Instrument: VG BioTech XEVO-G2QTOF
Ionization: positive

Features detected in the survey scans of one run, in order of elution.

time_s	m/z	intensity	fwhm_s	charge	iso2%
260	217.162	2.4e2	8	-	-
260	622.347	2.1e2	9	-	-
260	503.269	1.9e2	7	-	-
260	231.050	3.4e2	5	-	-
260	464.248	2.7e2	4	-	-
260	470.268	2.4e2	8	-	-
260	107.085	1.5e2	6	-	-
260	739.344	1.4e2	8	-	-
260	127.109	1.4e2	6	-	-
261	311.238	7.9e2	6	-	-
261	624.291	5.7e2	5	-	-
261	393.312	5.0e2	7	-	-
261	195.064	5.0e2	7	-	-
261	151.077	4.3e2	10	-	-
261	237.186	4.2e2	11	-	-
261	451.242	4.1e2	7	-	-
261	153.129	3.0e2	5	-	-
261	470.251	2.7e2	6	-	-
261	123.080	2.4e2	7	-	-
261	595.318	2.1e2	10	-	-
261	141.053	2.0e2	5	-	-
261	1104.858	1.7e2	6	-	-
261	465.214	1.5e2	16	-	-
261	325.096	1.4e2	6	-	-
262	487.268	9.2e2	6	1	-
262	287.051	5.7e2	7	-	-
262	191.142	4.9e2	13	-	-
262	187.097	4.7e2	6	-	-
262	451.246	4.3e2	6	-	-
262	601.236	3.4e2	6	-	-
262	283.170	2.9e2	5	-	-
262	133.101	2.8e2	6	-	-
262	147.115	2.7e2	8	-	-
262	564.209	2.7e2	5	-	-
262	123.117	1.8e2	9	-	-
262	143.106	1.7e2	8	-	-
263	195.066	9.9e2	5	-	-
263	610.287	2.1e2	7	-	-
263	257.184	1.5e2	6	-	-
265	483.234	2.3e2	6	-	-
265	579.415	1.9e2	5	-	-
265	159.116	1.7e2	7	-	-
266	130.967	2.7e2	23	-	-
266	627.312	2.4e2	5	-	-
266	381.145	2.1e2	10	-	-
266	358.199	2.1e2	6	-	-
266	550.211	3.9e2	6	-	-
266	575.376	2.8e2	2	-	-
266	186.956	2.5e2	3	-	-
266	409.162	2.3e2	4	-	-
266	358.205	1.7e2	5	-	-
266	149.096	1.7e2	7	-	-
266	145.049	1.6e2	7	-	-
266	535.246	1.6e2	7	-	-
266	1104.333	1.5e2	3	-	-
266	486.244	1.4e2	6	-	-
266	235.168	3.1e2	15	-	-
266	449.222	2.1e2	7	-	-
266	887.434	2.0e2	1	1	-
266	479.298	1.5e2	3	-	-
266	528.227	1.5e2	4	-	-
266	513.198	1.4e2	2	-	-
266	167.105	4.4e2	4	-	-
266	590.297	2.8e2	5	-	-
266	110.019	2.8e2	9	-	-
266	457.276	2.6e2	7	-	-
266	575.387	2.5e2	9	-	-
266	515.322	2.2e2	2	-	-
266	665.421	1.8e2	2	-	-
266	346.126	1.5e2	5	-	-
266	197.117	1.5e2	8	-	-
266	814.306	1.4e2	2	-	-
267	626.314	4.3e2	6	-	-
267	253.179	2.9e2	10	-	-
267	130.006	2.8e2	25	-	-
267	447.166	1.9e2	2	-	-
267	181.122	1.9e2	5	-	-
267	221.191	1.8e2	1	-	-
267	340.192	1.6e2	2	-	-
267	440.256	1.3e2	1	-	-
267	452.258	1.3e2	3	-	-
267	531.208	2.0e2	5	-	-
267	852.408	1.6e2	2	-	-
267	377.160	1.4e2	2	-	-
267	130.122	8.3e2	2	-	-
267	314.135	4.7e2	3	-	-
267	455.276	4.7e2	2	-	-
267	437.270	3.3e2	3	-	-
267	609.275	3.2e2	2	-	-
267	233.153	2.7e2	9	-	-
267	357.144	2.0e2	2	-	-
267	622.265	5.8e2	7	1	29
267	1018.390	4.8e2	4	-	-
267	439.278	3.1e2	4	-	-
267	1018.892	2.8e2	2	-	-
267	501.249	2.7e2	4	-	-
267	551.228	2.6e2	7	-	-
267	1018.146	2.5e2	4	2	-
267	588.258	2.0e2	5	-	-
267	191.107	1.7e2	15	-	-
267	311.238	1.6e2	3	-	-
267	415.229	1.4e2	10	-	-
268	158.002	5.2e2	17	-	-
268	599.218	2.7e2	6	-	-
268	350.150	1.8e2	2	-	-
268	473.301	1.8e2	2	-	-
268	251.173	1.4e2	1	-	-
268	158.004	5.4e2	15	-	-
268	455.284	5.2e2	4	-	-
268	177.051	4.8e2	2	-	-
268	1357.183	3.8e2	2	3	-
268	371.215	3.3e2	1	-	-
268	163.040	3.2e2	9	-	-
268	217.156	2.9e2	1	-	-
268	665.314	2.7e2	2	-	-
268	421.272	2.7e2	4	-	-
268	659.308	2.6e2	3	-	-
268	559.227	2.2e2	2	-	-
268	736.317	1.7e2	6	-	-
268	1019.136	1.6e2	5	-	-
268	566.215	1.6e2	3	-	-
268	177.058	4.6e2	4	-	-
268	621.353	3.0e2	3	1	-
268	563.194	2.0e2	2	-	-
268	625.277	1.3e2	4	-	-
269	441.293	3.8e2	5	-	-
269	609.298	3.1e2	4	-	-
269	167.102	2.8e2	3	-	-
269	194.076	2.0e2	2	-	-
269	551.208	1.8e2	3	-	-
269	231.044	1.6e2	3	-	-
269	679.367	1.5e2	2	-	-
269	169.978	1.4e2	3	-	-
269	175.147	9.5e2	3	1	-
269	193.157	6.1e2	3	-	-
269	365.143	5.6e2	3	1	-
269	469.241	2.8e2	3	-	-
269	735.319	2.8e2	4	-	-
269	133.101	2.4e2	3	-	-
269	1032.910	2.4e2	3	-	-
269	497.180	1.9e2	2	-	-
269	599.208	1.7e2	8	-	-
269	119.084	1.4e2	4	-	-
269	485.249	4.1e2	4	-	-
269	1358.507	2.1e2	3	-	-
270	469.256	5.4e2	4	-	-
270	1376.544	4.6e2	6	-	-
270	237.183	2.6e2	21	-	-
270	1032.644	2.6e2	6	-	-
270	303.128	1.8e2	2	-	-
270	501.242	1.7e2	4	-	-
270	339.103	1.5e2	5	-	-
270	137.096	1.4e2	4	-	-
270	567.240	4.9e2	2	-	-
270	128.950	2.7e2	7	-	-
270	503.250	2.7e2	5	-	-
270	533.222	2.2e2	5	-	-
270	751.308	1.3e2	3	-	-
271	381.138	5.2e2	7	1	-
271	737.326	5.2e2	8	-	-
271	595.304	4.6e2	7	-	-
271	1376.882	2.8e2	3	-	-
271	485.258	1.7e2	8	-	-
271	1376.208	4.9e2	6	-	-
271	1371.888	4.9e2	8	-	-
271	567.213	4.5e2	5	-	-
271	211.169	4.3e2	3	-	-
271	1032.407	3.0e2	4	-	-
271	1027.904	2.7e2	7	-	-
271	112.017	2.1e2	41	-	-
271	1364.716	1.3e2	4	-	-
272	551.229	9.1e2	5	-	-
272	1028.907	8.4e2	5	-	-
272	1028.156	8.2e2	5	2	-
272	738.346	7.4e2	6	-	-
272	201.166	3.4e2	8	-	-
272	615.343	2.8e2	5	-	-
272	303.123	2.5e2	6	-	-
272	622.280	1.6e2	9	-	-
274	1352.525	8.3e2	6	-	-
274	167.069	5.2e2	7	-	-
274	550.232	4.5e2	6	-	-
274	185.081	2.7e2	14	-	-
274	169.975	2.5e2	12	-	-
274	423.262	1.7e2	6	-	-
275	1352.870	3.7e2	4	-	-
275	556.272	2.8e2	6	-	-
275	584.229	2.5e2	8	-	-
275	755.361	1.6e2	8	-	-
275	190.958	1.4e2	12	-	-
275	130.050	1.3e2	16	-	-
277	467.236	4.6e2	9	-	-
277	640.277	4.2e2	12	-	-
277	665.407	2.1e2	12	-	-
278	127.039	8.3e2	5	-	-
278	231.049	7.6e2	8	-	-
278	611.285	7.2e2	6	-	-
278	295.116	7.1e2	5	-	-
278	209.117	5.6e2	6	-	-
278	177.057	3.1e2	14	-	-
278	421.165	3.1e2	4	-	-
278	452.250	2.8e2	6	-	-
278	812.354	2.3e2	8	-	-
278	105.017	2.2e2	7	-	-
279	605.368	9.4e2	9	-	-
279	101.095	7.9e2	7	-	-
279	459.297	6.2e2	5	-	-
279	810.334	5.1e2	8	-	-
279	325.119	2.6e2	11	-	-
279	217.154	1.4e2	14	-	-
280	565.210	1.0e3	9	-	-
280	347.058	8.7e2	8	-	-
280	311.236	8.0e2	25	-	-
280	623.378	5.5e2	12	-	-
280	389.278	2.5e2	8	-	-
280	347.264	2.0e2	21	-	-
280	569.208	2.0e2	10	-	-
282	435.253	7.9e2	8	-	-
282	143.069	6.2e2	4	-	-
282	171.101	3.6e2	4	-	-
282	435.240	2.4e2	15	-	-
282	197.119	1.3e2	13	-	-
283	469.257	5.7e2	23	-	-
283	735.321	5.7e2	7	-	-
283	147.116	5.6e2	15	-	-
283	365.134	3.6e2	6	-	-
283	123.118	3.6e2	9	-	-
283	135.079	3.4e2	19	-	-
283	487.272	3.2e2	22	-	-
283	267.177	3.2e2	9	-	-
283	239.178	3.0e2	15	-	-
283	183.138	1.9e2	10	-	-
283	221.190	1.9e2	9	-	-
283	574.265	1.8e2	14	-	-
285	502.256	7.5e2	6	1	-
285	135.082	3.3e2	14	-	-
285	503.273	2.1e2	9	-	-
285	767.375	1.6e2	8	-	-
286	607.366	8.8e2	6	-	-
286	517.322	5.3e2	20	-	-
286	601.230	3.9e2	8	-	-
286	408.302	3.7e2	9	-	-
287	457.289	8.0e2	13	-	-
287	205.070	7.3e2	6	-	-
287	487.263	6.3e2	9	-	-
287	151.073	5.6e2	9	-	-
287	451.236	5.0e2	17	-	-
287	127.038	5.0e2	9	-	-
287	425.270	4.9e2	8	-	-
287	705.348	4.2e2	8	-	-
287	271.202	3.7e2	10	-	-
287	141.090	3.2e2	6	-	-
287	460.300	2.6e2	14	-	-
287	109.028	2.1e2	8	-	-
287	107.084	1.8e2	16	-	-
289	381.137	9.3e2	10	-	-
289	1333.513	8.8e2	5	-	-
289	325.112	7.2e2	6	-	-
289	722.341	7.1e2	7	-	-
289	411.322	5.9e2	6	-	-
289	805.315	4.6e2	8	-	-
289	125.093	3.8e2	11	-	-
289	123.079	3.1e2	15	-	-
289	145.049	2.7e2	37	-	-
289	253.182	2.6e2	17	-	-
289	427.317	2.5e2	17	-	-
289	110.017	1.9e2	12	-	-
289	809.420	1.9e2	13	-	-
289	609.262	1.7e2	13	-	-
289	486.262	1.6e2	13	-	-
290	721.331	9.2e2	7	-	-
290	541.377	2.6e2	30	-	-
290	265.162	2.6e2	10	-	-
290	211.134	1.9e2	8	-	-
290	393.317	1.8e2	22	-	-
290	415.221	1.5e2	15	-	-
290	409.166	1.5e2	7	-	-
290	95.086	1.4e2	19	-	-
292	787.307	1.0e3	9	1	-
292	283.166	4.9e2	7	-	-
292	603.355	3.7e2	11	-	-
292	301.179	2.9e2	6	-	-
292	249.061	2.4e2	15	-	-
292	501.250	2.4e2	19	-	-
292	584.238	2.0e2	10	-	-
293	504.278	6.2e2	6	1	-
293	109.101	3.6e2	4	-	-
293	133.099	3.2e2	8	-	-
293	443.304	3.2e2	20	-	-
293	461.320	1.4e2	8	-	-
294	235.168	5.8e2	14	-	-
294	603.345	2.5e2	7	-	-
294	577.386	2.1e2	24	-	-
294	130.009	1.8e2	19	-	-
295	549.216	1.0e3	20	-	-
295	585.239	8.3e2	7	-	-
295	407.291	7.6e2	11	-	-
295	547.199	6.1e2	11	1	-
295	425.165	5.5e2	8	-	-
295	426.314	4.4e2	11	-	-
295	566.210	3.7e2	6	-	-
295	187.095	3.2e2	5	-	-
295	433.233	2.9e2	21	-	-
295	793.347	1.8e2	10	-	-
295	622.255	1.5e2	9	-	-
297	467.234	1.0e3	7	-	-
297	201.164	1.0e3	25	-	-
297	345.244	7.9e2	6	-	-
297	449.224	4.4e2	10	-	-
297	442.306	4.0e2	11	-	-
297	531.210	3.9e2	7	-	-
297	456.284	2.1e2	13	-	-
298	459.298	9.9e2	6	-	-
298	437.268	7.0e2	10	-	-
298	205.070	5.4e2	6	-	-
298	187.058	5.0e2	6	-	-
298	563.204	3.3e2	7	-	-
298	309.223	3.3e2	12	-	-
298	342.211	3.1e2	8	-	-
298	792.350	2.0e2	7	-	-
298	269.189	1.8e2	15	-	-
298	553.258	1.6e2	13	-	-
298	237.189	1.6e2	7	-	-
300	812.358	1.0e3	12	-	-
300	455.273	5.7e2	12	-	-
300	609.279	3.8e2	7	-	-
300	792.323	2.7e2	7	-	-
301	203.179	9.1e2	10	-	-
301	783.372	7.0e2	10	-	-
301	471.265	4.5e2	7	-	-
301	239.201	4.5e2	8	-	-
301	569.234	3.4e2	16	-	-
301	719.325	2.7e2	14	-	-
301	553.233	2.2e2	10	-	-
301	433.224	2.0e2	10	-	-
301	299.231	1.6e2	13	-	-
301	481.318	1.3e2	9	-	-
302	583.218	9.1e2	8	1	-
302	435.249	7.1e2	10	-	-
302	377.321	6.8e2	6	-	-
302	583.233	6.3e2	12	-	-
302	359.189	5.8e2	10	-	-
302	405.281	5.2e2	14	-	-
302	534.210	3.9e2	9	-	-
302	123.116	3.2e2	7	-	-
302	519.270	2.4e2	6	-	-
302	421.250	2.3e2	13	-	-
302	175.149	2.0e2	8	-	-
302	143.104	2.0e2	17	-	-
302	503.359	1.9e2	15	-	-
302	548.317	1.6e2	18	-	-
305	255.207	8.3e2	10	-	-
305	460.332	3.1e2	13	-	-
305	594.316	2.3e2	12	-	-
305	110.019	1.9e2	14	-	-
306	740.349	9.6e2	6	-	-
306	574.298	7.6e2	10	-	-
306	424.284	5.9e2	16	-	-
306	195.137	5.8e2	4	-	-
306	249.147	5.6e2	6	-	-
306	153.127	2.2e2	18	-	-
306	661.388	2.1e2	13	-	-
306	521.347	1.7e2	10	-	-
306	130.968	1.6e2	15	-	-
307	111.019	4.3e2	35	-	-
307	561.398	2.5e2	3	-	-
307	119.087	1.5e2	6	-	-
307	574.281	7.8e2	14	-	-
307	231.052	5.2e2	14	-	-
307	805.330	4.3e2	9	-	-
307	469.248	3.9e2	8	-	-
307	738.332	3.5e2	13	-	-
307	435.241	2.6e2	9	-	-
308	219.174	7.4e2	30	-	-
308	601.238	3.2e2	9	-	-
308	723.350	3.1e2	11	-	-
309	365.141	1.0e3	4	-	-
309	421.272	8.8e2	9	-	-
309	273.222	6.1e2	9	-	-
309	407.292	5.4e2	4	-	-
309	687.341	4.8e2	4	-	-
309	551.222	4.1e2	10	-	-
309	719.341	3.6e2	6	1	90
309	443.319	2.9e2	2	-	-
309	251.177	2.7e2	9	-	-
309	551.247	2.7e2	4	-	-
309	821.343	2.3e2	5	-	-
309	607.273	1.6e2	6	-	-
309	1069.316	1.0e3	3	2	-
309	517.321	7.6e2	6	-	-
309	501.321	7.4e2	4	-	-
309	424.297	7.3e2	17	-	-
309	187.095	6.0e2	4	-	-
309	158.961	5.1e2	2	-	-
309	691.380	3.6e2	4	-	-
309	569.251	3.2e2	19	-	-
309	387.259	2.6e2	8	-	-
309	547.209	1.4e2	9	-	-
310	1070.075	7.1e2	3	-	-
310	405.251	3.9e2	18	-	-
